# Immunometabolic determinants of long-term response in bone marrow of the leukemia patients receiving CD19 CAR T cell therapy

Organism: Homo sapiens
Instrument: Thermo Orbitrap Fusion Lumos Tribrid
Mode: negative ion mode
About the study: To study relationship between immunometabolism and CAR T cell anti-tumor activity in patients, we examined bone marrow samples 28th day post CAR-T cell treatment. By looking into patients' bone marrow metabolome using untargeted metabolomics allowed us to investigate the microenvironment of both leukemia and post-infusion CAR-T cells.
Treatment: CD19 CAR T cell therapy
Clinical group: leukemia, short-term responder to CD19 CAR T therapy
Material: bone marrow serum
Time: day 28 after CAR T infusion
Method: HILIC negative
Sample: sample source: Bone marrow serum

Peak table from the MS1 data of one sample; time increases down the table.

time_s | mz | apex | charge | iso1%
507 | 309.0682 | 3.1e5 | - | -
507 | 230.0395 | 2.2e5 | - | -
507 | 286.1021 | 1.9e5 | - | -
507 | 318.0742 | 1.5e5 | - | -
507 | 332.0899 | 1.4e5 | - | -
507 | 398.1201 | 1.3e5 | - | -
507 | 167.0437 | 9.3e4 | - | -
508 | 319.0271 | 6.2e5 | - | -
508 | 150.0230 | 3.3e5 | - | -
508 | 363.1401 | 1.1e5 | - | -
508 | 187.1088 | 9.2e4 | - | -
508 | 325.1254 | 6.1e4 | - | -
508 | 195.0510 | 4.8e5 | 1 | 9
508 | 78.9590 | 6.8e4 | - | -
508 | 175.0248 | 6.1e4 | - | -
509 | 195.0449 | 9.4e5 | 1 | 6
509 | 291.1311 | 9.1e5 | 1 | 11
509 | 121.0444 | 8.5e5 | 1 | 4
509 | 73.0294 | 7.6e5 | - | -
509 | 146.0589 | 6.9e5 | - | -
509 | 117.0193 | 6.8e5 | 1 | 4
509 | 191.0198 | 5.8e5 | 1 | 6
509 | 109.0407 | 4.1e5 | 1 | 7
509 | 296.9947 | 3.0e5 | 1 | 14
509 | 314.0213 | 2.7e5 | 1 | 13
509 | 374.0425 | 2.5e5 | 1 | 15
509 | 131.0350 | 2.1e5 | - | -
509 | 570.2165 | 1.7e5 | - | -
509 | 171.0663 | 1.7e5 | - | -
509 | 84.0455 | 1.6e5 | - | -
509 | 173.0092 | 1.3e5 | - | -
509 | 125.0357 | 1.1e5 | - | -
509 | 111.0088 | 8.9e4 | - | -
509 | 114.0276 | 8.7e4 | - | -
509 | 82.0298 | 8.7e4 | - | -
509 | 178.2951 | 8.6e4 | - | -
509 | 77.0546 | 7.9e4 | - | -
509 | 259.1300 | 7.4e4 | - | -
509 | 493.1204 | 6.8e4 | 1 | 30
509 | 99.0087 | 5.9e4 | - | -
509 | 329.0871 | 1.6e5 | - | -
510 | 161.0091 | 1.7e5 | - | -
510 | 475.1477 | 7.6e4 | - | -
510 | 649.2166 | 1.8e5 | 1 | 25
510 | 162.0155 | 1.5e5 | - | -
510 | 74.0357 | 8.0e4 | - | -
510 | 497.1385 | 6.4e4 | - | -
511 | 395.1162 | 4.1e5 | 1 | 15
511 | 203.0205 | 3.3e5 | - | -
511 | 371.0717 | 1.7e5 | 1 | 13
511 | 309.0681 | 1.4e5 | - | -
511 | 205.0175 | 9.2e4 | - | -
511 | 167.0438 | 7.3e4 | - | -
511 | 265.0207 | 7.1e4 | - | -
511 | 539.1232 | 6.5e4 | - | -
511 | 563.1679 | 6.1e4 | - | -
512 | 319.0271 | 9.5e5 | 1 | 10
512 | 230.0395 | 2.0e5 | - | -
512 | 293.1144 | 1.5e5 | - | -
512 | 397.0047 | 1.1e5 | - | -
512 | 608.1894 | 7.4e4 | - | -
512 | 145.0977 | 6.0e4 | - | -
512 | 440.1379 | 4.0e5 | 1 | 15
512 | 188.1041 | 1.2e5 | - | -
513 | 399.1111 | 4.7e5 | 1 | 12
513 | 487.1786 | 4.5e5 | 1 | 22
513 | 272.9946 | 4.0e5 | 1 | 10
513 | 72.0090 | 8.8e4 | - | -
513 | 567.1629 | 7.5e4 | - | -
513 | 105.0323 | 7.1e4 | - | -
513 | 522.1413 | 6.1e4 | - | -
513 | 446.1519 | 1.0e6 | 1 | 17
513 | 358.0846 | 3.0e5 | - | -
513 | 354.0897 | 2.4e5 | 1 | 12
513 | 182.0126 | 1.5e5 | - | -
513 | 279.0003 | 1.4e5 | 1 | 26
513 | 526.1359 | 9.8e4 | - | -
513 | 481.1146 | 9.6e4 | - | -
513 | 440.0877 | 8.9e4 | - | -
513 | 485.1094 | 6.8e4 | - | -
513 | 259.9899 | 5.9e4 | - | -
514 | 313.0632 | 2.0e5 | - | -
514 | 189.0129 | 1.8e5 | - | -
514 | 355.9780 | 1.6e5 | 1 | 19
514 | 279.9971 | 1.5e5 | - | -
514 | 161.9939 | 1.2e5 | - | -
514 | 320.0476 | 9.8e4 | - | -
514 | 395.0661 | 6.4e4 | - | -
514 | 186.0384 | 8.3e5 | 1 | 5
514 | 337.9675 | 1.3e5 | - | -
514 | 245.0755 | 6.1e4 | - | -
515 | 268.0415 | 1.2e5 | - | -
515 | 350.0447 | 6.0e4 | - | -
515 | 148.0615 | 2.3e5 | - | -
516 | 258.0707 | 9.8e5 | 1 | 7
516 | 340.0740 | 7.5e4 | - | -
516 | 299.0974 | 1.0e6 | 1 | 9
516 | 284.0987 | 4.5e5 | 1 | 12
516 | 216.0238 | 1.1e5 | - | -
516 | 381.1006 | 1.0e5 | - | -
516 | 412.1066 | 7.0e4 | - | -
517 | 114.0196 | 8.0e5 | 1 | 6
517 | 95.0251 | 2.6e5 | - | -
517 | 439.1174 | 2.3e5 | - | -
517 | 325.1253 | 1.3e5 | - | -
517 | 453.1332 | 1.2e5 | - | -
517 | 132.0432 | 8.7e4 | - | -
517 | 99.0087 | 7.9e4 | - | -
517 | 300.0057 | 7.1e4 | - | -
517 | 174.0408 | 7.8e5 | 1 | 6
517 | 311.1097 | 5.0e5 | 1 | 10
517 | 305.0115 | 4.7e5 | 1 | 10
517 | 72.9931 | 2.2e5 | - | -
517 | 295.0524 | 2.1e5 | - | -
517 | 367.0848 | 2.0e5 | - | -
517 | 277.0864 | 1.3e5 | - | -
517 | 189.0048 | 1.1e5 | - | -
517 | 242.0518 | 1.1e5 | - | -
517 | 382.9890 | 9.9e4 | - | -
517 | 293.0491 | 9.7e4 | - | -
517 | 111.0200 | 6.5e4 | - | -
517 | 125.0244 | 6.3e4 | - | -
517 | 269.0878 | 6.1e4 | - | -
517 | 449.0882 | 6.1e4 | - | -
518 | 473.1629 | 8.2e5 | 1 | 17
518 | 161.0456 | 5.9e5 | 1 | 7
518 | 221.0667 | 2.4e5 | - | -
518 | 188.0565 | 2.1e5 | - | -
518 | 308.0989 | 1.7e5 | - | -
518 | 161.0568 | 1.6e5 | - | -
518 | 377.0557 | 9.2e4 | - | -
518 | 339.0327 | 9.2e4 | - | -
518 | 246.9870 | 6.9e4 | - | -
518 | 377.0858 | 5.0e5 | 1 | 15
518 | 404.1049 | 1.6e5 | 1 | 16
518 | 341.1090 | 1.6e5 | - | -
519 | 94.9806 | 3.6e5 | - | -
519 | 259.0129 | 9.7e4 | - | -
519 | 355.0276 | 9.2e4 | - | -
519 | 175.0724 | 3.8e5 | - | -
519 | 167.9972 | 1.3e5 | - | -
519 | 368.0845 | 9.9e4 | - | -
519 | 516.2052 | 7.1e4 | - | -
520 | 328.1240 | 7.3e5 | 1 | 9
520 | 411.1268 | 2.4e5 | - | -
520 | 296.0518 | 1.2e5 | - | -
520 | 78.9590 | 9.1e4 | - | -
520 | 410.1273 | 8.8e4 | - | -
521 | 349.1843 | 6.8e5 | 1 | 16
521 | 348.0538 | 3.7e5 | 1 | 11
521 | 342.1397 | 3.6e5 | 1 | 11
521 | 338.0948 | 3.2e5 | 1 | 12
521 | 165.0405 | 2.3e5 | - | -
521 | 453.1696 | 1.9e5 | - | -
521 | 232.0470 | 1.7e5 | - | -
521 | 301.1131 | 1.5e5 | - | -
521 | 227.1150 | 1.2e5 | - | -
521 | 568.2446 | 1.1e5 | - | -
521 | 157.0619 | 9.5e4 | - | -
521 | 175.0853 | 8.4e4 | - | -
521 | 259.0659 | 8.1e4 | - | -
521 | 210.0650 | 7.5e4 | - | -
521 | 426.0314 | 6.6e4 | - | -
521 | 132.0796 | 6.4e4 | - | -
521 | 408.0206 | 6.1e4 | - | -
521 | 147.0299 | 2.5e5 | - | -
521 | 162.0772 | 1.5e5 | - | -
521 | 420.0981 | 9.7e4 | - | -
521 | 196.0703 | 6.0e4 | - | -
522 | 105.0193 | 1.5e5 | - | -
522 | 396.0638 | 6.9e4 | - | -
522 | 343.1247 | 1.7e5 | - | -
522 | 379.1015 | 1.6e5 | - | -
523 | 119.0169 | 4.7e5 | - | -
523 | 227.1038 | 2.1e5 | - | -
523 | 196.9943 | 5.0e5 | - | -
523 | 267.0963 | 1.6e5 | - | -
523 | 194.9059 | 1.2e5 | - | -
523 | 293.8911 | 7.6e4 | - | -
523 | 401.1302 | 7.2e4 | - | -
524 | 210.9314 | 2.8e5 | - | -
524 | 245.1143 | 2.4e5 | 1 | 11
524 | 174.9541 | 2.4e5 | - | -
524 | 250.9816 | 2.0e5 | - | -
524 | 234.9213 | 1.8e5 | - | -
524 | 310.9022 | 1.7e5 | - | -
524 | 288.9089 | 1.6e5 | - | -
524 | 288.9466 | 7.9e4 | - | -
524 | 252.9786 | 7.8e4 | - | -
524 | 370.8689 | 7.8e4 | 1 | 25
524 | 334.9386 | 7.3e4 | - | -
524 | 262.9896 | 6.6e4 | - | -
524 | 328.9591 | 6.4e4 | - | -
524 | 268.9014 | 6.3e4 | - | -
524 | 236.9528 | 6.2e4 | - | -
524 | 208.9346 | 6.2e5 | - | -
524 | 142.0202 | 3.3e5 | - | -
524 | 256.9610 | 3.2e5 | - | -
524 | 233.9243 | 2.0e5 | 1 | 12
524 | 292.9459 | 1.5e5 | - | -
